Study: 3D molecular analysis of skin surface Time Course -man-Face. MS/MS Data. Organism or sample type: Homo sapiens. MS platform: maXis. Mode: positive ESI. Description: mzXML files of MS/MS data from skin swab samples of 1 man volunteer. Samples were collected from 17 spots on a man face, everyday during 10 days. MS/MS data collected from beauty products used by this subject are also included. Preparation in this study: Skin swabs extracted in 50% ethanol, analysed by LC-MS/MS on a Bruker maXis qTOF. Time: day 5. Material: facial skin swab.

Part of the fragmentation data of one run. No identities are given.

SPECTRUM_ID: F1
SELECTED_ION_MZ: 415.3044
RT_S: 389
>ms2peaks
105.936 = 4
142.935 = 4
150.128 = 4
155.896 = 3
215.185 = 4
240.800 = 6
251.305 = 3
253.265 = 3
293.217 = 3
301.138 = 7
301.164 = 5
317.165 = 4
322.905 = 3
325.205 = 4
327.222 = 3
332.136 = 4
335.179 = 4
349.223 = 4
355.219 = 3
355.283 = 6
355.343 = 3
365.385 = 3
368.963 = 3
371.176 = 3
380.750 = 3
384.819 = 3
385.221 = 5
391.816 = 3
396.300 = 4
410.321 = 3
410.361 = 3
413.265 = 3
413.376 = 4
415.304 = 100

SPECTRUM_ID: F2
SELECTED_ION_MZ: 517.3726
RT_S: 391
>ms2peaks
135.007 = 21
161.138 = 16
209.123 = 17
210.126 = 15
211.001 = 15
245.143 = 26
253.113 = 19
281.257 = 14
284.309 = 13
309.121 = 10
320.274 = 12
329.280 = 14
330.256 = 12
333.192 = 22
341.207 = 10
371.156 = 17
381.126 = 12
403.172 = 16
434.302 = 12
441.181 = 9
449.354 = 14
459.989 = 20
470.036 = 10
471.262 = 20
476.149 = 10
481.348 = 17
500.281 = 10
505.257 = 14
513.892 = 14
514.140 = 16
514.627 = 48
514.929 = 28
514.963 = 43
515.296 = 34
515.363 = 15
517.372 = 100

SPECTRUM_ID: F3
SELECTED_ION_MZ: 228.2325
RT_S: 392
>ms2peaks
142.946 = 16
149.130 = 19
167.962 = 2
198.988 = 17
208.209 = 20
228.233 = 100

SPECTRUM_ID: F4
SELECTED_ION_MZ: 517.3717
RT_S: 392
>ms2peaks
149.816 = 19
152.078 = 17
226.949 = 24
253.214 = 23
255.906 = 24
268.187 = 23
301.128 = 19
310.203 = 22
312.166 = 24
313.715 = 22
362.768 = 34
371.329 = 18
381.239 = 33
437.968 = 21
444.142 = 29
450.984 = 16
453.294 = 27
462.382 = 16
479.254 = 25
485.277 = 20
486.278 = 27
487.160 = 32
495.961 = 22
496.291 = 34
497.524 = 35
499.017 = 25
501.777 = 20
514.965 = 32
515.250 = 17
515.304 = 28
515.395 = 20
517.374 = 100

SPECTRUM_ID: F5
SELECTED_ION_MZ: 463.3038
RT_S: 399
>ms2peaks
112.051 = 3
156.071 = 3
157.061 = 2
159.161 = 3
164.148 = 3
183.032 = 2
215.095 = 3
253.210 = 3
269.228 = 2
284.148 = 2
285.690 = 3
301.091 = 2
305.214 = 4
324.828 = 3
337.142 = 4
342.167 = 3
347.293 = 3
377.189 = 2
391.197 = 3
391.922 = 3
393.231 = 2
398.776 = 3
409.329 = 2
424.278 = 3
424.784 = 7
447.382 = 3
457.035 = 4
458.215 = 2
460.318 = 3
461.283 = 3
461.321 = 4
463.304 = 100

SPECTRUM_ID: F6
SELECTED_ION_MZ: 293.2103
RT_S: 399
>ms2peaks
109.112 = 12
121.105 = 9
135.114 = 12
149.062 = 12
149.139 = 16
173.137 = 13
202.117 = 20
203.196 = 16
209.218 = 6
213.146 = 7
223.202 = 14
225.961 = 14
241.953 = 8
249.173 = 11
271.106 = 14
272.760 = 10
275.234 = 10
277.245 = 13
282.192 = 17
287.867 = 8
291.131 = 8
291.182 = 16
291.239 = 16
293.209 = 100

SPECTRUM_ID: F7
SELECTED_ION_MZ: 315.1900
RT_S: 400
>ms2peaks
113.976 = 6
121.098 = 5
139.099 = 3
149.132 = 5
151.007 = 5
198.208 = 2
205.201 = 14
208.226 = 5
223.203 = 8
223.824 = 3
225.046 = 6
226.221 = 4
228.048 = 4
231.896 = 5
245.155 = 6
245.838 = 3
271.171 = 4
275.201 = 5
285.058 = 6
285.209 = 7
288.110 = 4
296.333 = 3
298.324 = 5
299.263 = 5
313.219 = 4
315.191 = 100

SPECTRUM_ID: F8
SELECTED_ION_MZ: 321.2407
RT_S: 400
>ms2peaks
111.113 = 3
123.084 = 2
130.088 = 2
135.081 = 2
144.014 = 2
171.864 = 2
185.049 = 3
190.820 = 2
198.997 = 3
204.100 = 2
213.195 = 3
216.088 = 2
220.948 = 2
221.155 = 2
234.873 = 2
242.213 = 2
247.235 = 2
249.183 = 2
254.251 = 2
255.041 = 2
255.223 = 2
257.070 = 3
262.185 = 3
265.278 = 3
269.813 = 2
279.239 = 3
283.160 = 2
285.243 = 2
297.136 = 2
306.288 = 2
317.754 = 3
319.224 = 45
321.240 = 100

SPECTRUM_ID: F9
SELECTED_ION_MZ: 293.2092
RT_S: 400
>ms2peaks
107.085 = 9
109.063 = 11
155.025 = 8
156.804 = 12
158.965 = 13
207.162 = 9
249.217 = 9
256.139 = 10
291.077 = 8
291.149 = 8
291.188 = 9
291.197 = 7
291.210 = 11
293.205 = 100

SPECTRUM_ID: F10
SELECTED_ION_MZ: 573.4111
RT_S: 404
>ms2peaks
107.080 = 11
157.054 = 10
157.106 = 12
195.060 = 11
209.178 = 10
239.206 = 15
265.146 = 11
269.872 = 9
271.163 = 100
272.172 = 43
273.168 = 21
283.159 = 10
283.289 = 9
291.237 = 12
301.177 = 12
303.191 = 11
318.226 = 17
321.238 = 18
325.227 = 22
343.225 = 19
344.210 = 10
344.216 = 9
345.234 = 17
346.244 = 15
350.247 = 9
362.279 = 12
363.250 = 11
378.221 = 12
417.935 = 11
485.338 = 9
495.329 = 9
507.316 = 10
532.340 = 10
553.421 = 13
570.832 = 13
571.455 = 10

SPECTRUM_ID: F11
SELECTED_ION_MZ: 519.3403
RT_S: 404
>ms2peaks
88.901 = 10
155.109 = 12
216.916 = 9
227.186 = 12
265.147 = 15
265.178 = 10
271.164 = 54
272.164 = 22
273.194 = 10
281.139 = 11
283.159 = 11
295.173 = 10
311.182 = 15
365.210 = 11
417.215 = 9
448.333 = 10
449.096 = 11
452.286 = 9
452.350 = 11
456.325 = 13
476.378 = 10
479.359 = 12
480.279 = 9
480.345 = 8
497.346 = 11
516.177 = 10
516.342 = 8
516.390 = 11
516.426 = 13
517.236 = 11
517.376 = 21
519.337 = 100

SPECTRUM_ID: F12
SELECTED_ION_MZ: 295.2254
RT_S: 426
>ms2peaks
105.074 = 61
107.080 = 41
109.100 = 44
138.072 = 41
155.032 = 42
158.963 = 45
179.962 = 39
183.142 = 37
219.212 = 41
226.946 = 38
232.139 = 29
251.199 = 50
251.226 = 28
252.119 = 33
257.247 = 56
267.162 = 45
279.231 = 34
279.271 = 44
285.179 = 32
293.207 = 100
293.240 = 47
293.302 = 41
295.226 = 82

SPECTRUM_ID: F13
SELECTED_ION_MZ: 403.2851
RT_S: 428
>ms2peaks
105.069 = 24
136.073 = 22
237.215 = 9
271.162 = 28
281.183 = 18
291.199 = 36
312.036 = 19
325.273 = 22
335.656 = 9
336.244 = 9
348.298 = 18
369.314 = 20
379.783 = 9
389.102 = 15
394.238 = 33
395.104 = 26
399.217 = 13
400.303 = 28
401.240 = 28
401.304 = 21
403.288 = 100

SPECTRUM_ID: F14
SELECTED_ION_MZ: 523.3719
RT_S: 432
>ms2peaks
166.136 = 27
271.162 = 22
272.852 = 26
273.135 = 26
273.183 = 16
274.181 = 20
297.180 = 22
304.197 = 24
338.888 = 11
339.306 = 26
360.264 = 36
371.271 = 24
387.369 = 22
409.269 = 14
445.267 = 10
447.125 = 18
453.299 = 10
475.315 = 19
507.900 = 12
509.134 = 20
509.260 = 14
509.448 = 14
515.418 = 21
520.155 = 25
520.264 = 18
520.353 = 40
521.351 = 24
523.365 = 100

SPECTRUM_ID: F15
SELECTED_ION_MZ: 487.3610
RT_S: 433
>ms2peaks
147.175 = 13
157.108 = 18
257.245 = 22
261.248 = 27
289.141 = 22
319.815 = 18
322.236 = 23
332.147 = 13
346.666 = 21
349.205 = 9
354.188 = 21
372.803 = 16
377.264 = 17
385.369 = 17
391.327 = 22
392.359 = 17
395.310 = 12
398.807 = 14
399.209 = 21
421.000 = 21
426.301 = 19
437.339 = 16
450.270 = 11
452.286 = 18
453.328 = 15
476.361 = 19
482.248 = 12
485.113 = 39
485.303 = 21
485.338 = 15
485.479 = 10
487.359 = 100

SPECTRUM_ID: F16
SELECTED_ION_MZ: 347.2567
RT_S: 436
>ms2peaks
154.033 = 7
190.031 = 6
190.847 = 8
202.148 = 6
235.730 = 7
239.236 = 7
289.205 = 7
300.200 = 12
301.152 = 9
304.255 = 11
309.208 = 11
313.271 = 7
314.272 = 9
314.861 = 9
320.862 = 8
327.257 = 7
338.056 = 8
345.198 = 10
345.229 = 9
347.254 = 100

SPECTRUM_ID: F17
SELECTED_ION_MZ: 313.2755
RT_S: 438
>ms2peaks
76.902 = 15
115.856 = 14
125.097 = 13
135.039 = 15
149.059 = 14
171.118 = 16
205.173 = 16
205.200 = 20
209.261 = 12
215.176 = 4
222.973 = 19
223.212 = 15
227.087 = 14
253.150 = 11
273.171 = 2
275.280 = 15
277.252 = 17
293.285 = 14
294.179 = 14
295.286 = 11
295.327 = 9
297.273 = 9
311.181 = 17
311.254 = 16
313.277 = 100

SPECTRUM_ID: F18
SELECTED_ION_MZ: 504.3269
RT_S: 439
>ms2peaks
124.897 = 3
210.105 = 18
235.141 = 14
237.221 = 17
240.988 = 7
262.901 = 16
286.282 = 15
295.108 = 22
299.948 = 9
302.705 = 11
350.252 = 16
355.219 = 13
367.171 = 40
387.239 = 15
388.858 = 22
410.353 = 19
428.922 = 17
431.350 = 21
433.179 = 18
435.171 = 21
436.170 = 17
465.331 = 25
491.439 = 20
501.379 = 87
502.147 = 18
502.385 = 71
504.325 = 100

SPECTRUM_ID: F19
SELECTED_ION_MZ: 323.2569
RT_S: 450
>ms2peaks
81.895 = 8
87.902 = 6
97.064 = 8
115.886 = 6
123.111 = 8
129.093 = 6
135.116 = 7
147.122 = 8
165.124 = 8
185.157 = 8
191.180 = 7
193.159 = 6
194.161 = 7
197.154 = 6
201.190 = 6
241.118 = 7
243.230 = 9
245.226 = 21
254.098 = 6
261.100 = 11
263.248 = 8
273.000 = 6
277.202 = 6
281.764 = 8
282.245 = 7
284.292 = 6
285.269 = 6
288.056 = 8
289.219 = 8
290.171 = 8
295.953 = 6
299.184 = 6
307.147 = 10
317.209 = 6
321.241 = 77
323.256 = 100

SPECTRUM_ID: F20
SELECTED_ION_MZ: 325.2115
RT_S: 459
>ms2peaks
80.083 = 3
94.075 = 3
108.092 = 5
109.104 = 4
111.073 = 4
129.073 = 5
137.022 = 4
142.077 = 4
151.115 = 4
153.899 = 4
170.167 = 5
181.024 = 3
193.164 = 4
219.212 = 5
237.218 = 4
243.212 = 3
256.914 = 5
261.219 = 4
262.230 = 3
264.129 = 4
264.246 = 3
267.269 = 3
279.230 = 7
281.236 = 3
282.252 = 3
291.271 = 4
300.811 = 3
301.889 = 5
323.123 = 5
323.148 = 4
323.248 = 5
325.209 = 100

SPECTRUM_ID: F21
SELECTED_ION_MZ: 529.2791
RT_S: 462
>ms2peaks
141.932 = 6
142.936 = 21
144.943 = 7
190.100 = 9
201.995 = 8
233.226 = 5
262.111 = 5
263.166 = 7
275.092 = 5
275.160 = 7
279.234 = 6
297.279 = 5
301.208 = 5
311.024 = 5
318.024 = 7
370.156 = 6
405.285 = 5
409.335 = 8
425.262 = 8
441.227 = 6
449.339 = 7
451.331 = 5
455.191 = 5
472.309 = 6
479.847 = 6
487.323 = 7
498.853 = 7
509.363 = 6
509.439 = 5
522.946 = 6
526.333 = 6
527.280 = 6
527.324 = 8
527.335 = 6
527.349 = 5
529.278 = 100

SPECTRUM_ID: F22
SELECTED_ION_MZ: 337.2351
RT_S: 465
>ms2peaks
80.035 = 2
171.134 = 17
184.151 = 13
196.782 = 12
237.215 = 16
271.158 = 11
313.384 = 3
319.299 = 14
320.156 = 3
322.375 = 8
330.802 = 14
335.139 = 18
335.164 = 17
335.210 = 20
335.255 = 100
337.232 = 32

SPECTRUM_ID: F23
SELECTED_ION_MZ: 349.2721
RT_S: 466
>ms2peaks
115.056 = 7
131.077 = 7
186.223 = 8
205.198 = 9
261.730 = 6
275.991 = 8
305.183 = 6
308.278 = 3
311.154 = 7
325.147 = 8
347.256 = 100
349.274 = 54

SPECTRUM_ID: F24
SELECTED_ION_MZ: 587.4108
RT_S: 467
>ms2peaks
109.094 = 6
149.032 = 7
195.152 = 7
275.205 = 10
283.282 = 6
302.210 = 6
307.115 = 6
329.215 = 6
330.770 = 4
347.185 = 7
421.322 = 8
428.815 = 6
456.376 = 5
456.809 = 8
461.300 = 5
465.241 = 7
469.863 = 6
510.315 = 5
518.404 = 3
532.083 = 5
541.073 = 4
569.444 = 5
581.173 = 7
584.327 = 8
584.389 = 10
584.446 = 4
584.552 = 6
584.946 = 5
585.336 = 13
585.442 = 6
585.553 = 4
585.861 = 6
587.410 = 100

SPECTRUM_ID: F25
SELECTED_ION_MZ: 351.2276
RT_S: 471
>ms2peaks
101.041 = 12
147.112 = 10
150.853 = 11
151.112 = 8
163.150 = 19
168.220 = 11
175.092 = 2
185.128 = 11
185.149 = 16
245.224 = 16
248.134 = 11
257.204 = 2
263.243 = 14
279.826 = 12
281.710 = 11
307.220 = 21
311.322 = 13
313.288 = 29
331.208 = 10
331.301 = 21
335.259 = 13
336.309 = 9
349.176 = 8
349.205 = 10
349.267 = 30
349.350 = 5
351.229 = 100

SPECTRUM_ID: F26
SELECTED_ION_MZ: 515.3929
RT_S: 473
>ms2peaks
123.038 = 4
196.127 = 5
221.143 = 7
239.246 = 5
240.247 = 5
257.245 = 14
277.796 = 5
283.119 = 4
291.220 = 5
312.817 = 6
328.393 = 6
347.218 = 4
354.275 = 5
361.235 = 7
406.247 = 6
445.322 = 5
451.314 = 4
455.331 = 4
476.531 = 7
477.875 = 5
498.724 = 4
505.870 = 4
508.376 = 8
511.387 = 5
511.477 = 4
513.261 = 10
513.326 = 5
513.362 = 5
513.834 = 4
515.393 = 100

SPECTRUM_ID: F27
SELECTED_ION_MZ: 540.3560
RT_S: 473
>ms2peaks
105.068 = 8
129.086 = 8
133.081 = 9
232.121 = 9
263.117 = 8
284.272 = 7
299.194 = 10
300.735 = 8
313.324 = 8
314.237 = 7
324.835 = 6
385.229 = 6
393.962 = 9
404.308 = 8
405.313 = 6
410.244 = 12
418.236 = 9
474.790 = 6
504.331 = 11
510.262 = 8
510.312 = 8
526.032 = 8
529.869 = 9
536.109 = 6
537.349 = 7
537.859 = 10
538.074 = 7
538.384 = 9
540.357 = 100

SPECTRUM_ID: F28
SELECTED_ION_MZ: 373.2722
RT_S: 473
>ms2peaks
120.980 = 13
138.042 = 19
195.915 = 14
261.181 = 10
269.875 = 9
277.896 = 2
303.225 = 17
327.218 = 14
333.265 = 17
342.223 = 10
355.283 = 19
371.197 = 17
371.228 = 17
371.241 = 19
373.273 = 100

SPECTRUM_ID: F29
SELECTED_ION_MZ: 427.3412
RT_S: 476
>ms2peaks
168.189 = 12
169.127 = 18
242.092 = 6
250.201 = 13
251.122 = 12
315.109 = 16
343.169 = 9
367.324 = 17
368.301 = 11
368.336 = 20
385.170 = 21
420.004 = 7
425.289 = 26
427.340 = 100

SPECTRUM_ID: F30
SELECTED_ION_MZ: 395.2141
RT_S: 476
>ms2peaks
136.819 = 9
163.077 = 13
183.892 = 19
191.056 = 18
237.172 = 20
252.767 = 13
327.229 = 100
328.082 = 7
328.245 = 15
329.905 = 7
330.177 = 10
330.788 = 8
335.296 = 19
338.232 = 20
351.265 = 21
353.271 = 8
354.229 = 9
376.293 = 13
387.866 = 6
392.320 = 17
393.205 = 20
393.222 = 18
393.281 = 45
393.291 = 29
393.304 = 32
393.421 = 3
